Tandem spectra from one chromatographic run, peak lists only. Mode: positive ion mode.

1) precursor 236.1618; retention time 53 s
peak(236.162, 10000); peak(217.957, 518); peak(212.951, 704); peak(210.011, 408); peak(194.940, 477); peak(177.054, 494); peak(166.945, 458); peak(164.100, 353); peak(146.060, 1681); peak(95.048, 394)

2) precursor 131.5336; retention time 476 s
peak(125.961, 2292); peak(116.972, 698); peak(115.964, 2327); peak(107.951, 1147); peak(97.010, 6245); peak(90.948, 920); peak(88.005, 10000); peak(86.097, 3823); peak(72.938, 1329); peak(71.930, 1493)

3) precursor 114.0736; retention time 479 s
peak(108.959, 1194); peak(96.081, 278); peak(93.037, 460); peak(91.058, 10000); peak(91.002, 236); peak(90.948, 3396); peak(80.035, 324); peak(73.047, 2418); peak(72.938, 4685); peak(71.030, 2196)

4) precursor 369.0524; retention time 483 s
peak(346.034, 738); peak(341.030, 1746); peak(323.020, 10000); peak(305.010, 4834); peak(270.989, 1104); peak(252.978, 3430); peak(208.989, 988); peak(190.962, 1509); peak(172.953, 3315); peak(154.941, 916)

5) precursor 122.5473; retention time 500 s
peak(100.025, 239); peak(88.024, 3452); peak(79.018, 10000); peak(70.013, 2136)

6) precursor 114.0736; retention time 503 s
peak(114.074, 548); peak(108.959, 679); peak(93.037, 399); peak(91.058, 10000); peak(90.948, 1525); peak(73.048, 2356); peak(72.938, 2120); peak(71.030, 1483)

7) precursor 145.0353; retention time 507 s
peak(145.035, 421); peak(127.039, 258); peak(122.019, 10000); peak(121.966, 2098); peak(99.045, 1078); peak(97.008, 1664); peak(85.029, 201); peak(78.998, 282); peak(71.050, 257)

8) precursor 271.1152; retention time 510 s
peak(271.115, 10000); peak(226.144, 788); peak(197.079, 4514); peak(137.058, 1069); peak(130.065, 579); peak(125.021, 848); peak(123.041, 2749); peak(83.011, 608); peak(79.100, 497); peak(70.066, 567)

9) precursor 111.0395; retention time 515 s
peak(106.015, 205); peak(100.011, 355); peak(97.010, 5776); peak(93.070, 439); peak(88.005, 10000); peak(83.050, 527); peak(79.018, 490); peak(78.999, 261)

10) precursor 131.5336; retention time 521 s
peak(125.961, 597); peak(116.972, 570); peak(115.964, 2534); peak(111.021, 449); peak(107.951, 317); peak(97.010, 6006); peak(88.005, 10000); peak(86.097, 2583); peak(72.938, 337); peak(71.930, 302)

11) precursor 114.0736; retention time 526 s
peak(114.074, 439); peak(108.959, 457); peak(93.037, 421); peak(91.058, 10000); peak(90.948, 1136); peak(80.035, 263); peak(73.047, 2197); peak(72.938, 1459); peak(71.030, 1719)

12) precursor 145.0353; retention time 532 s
peak(145.035, 486); peak(127.039, 299); peak(122.019, 10000); peak(121.966, 2935); peak(100.076, 234); peak(99.044, 1238); peak(97.008, 1500); peak(71.050, 257)

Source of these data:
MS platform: Q Exactive
This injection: run type: blank
Study: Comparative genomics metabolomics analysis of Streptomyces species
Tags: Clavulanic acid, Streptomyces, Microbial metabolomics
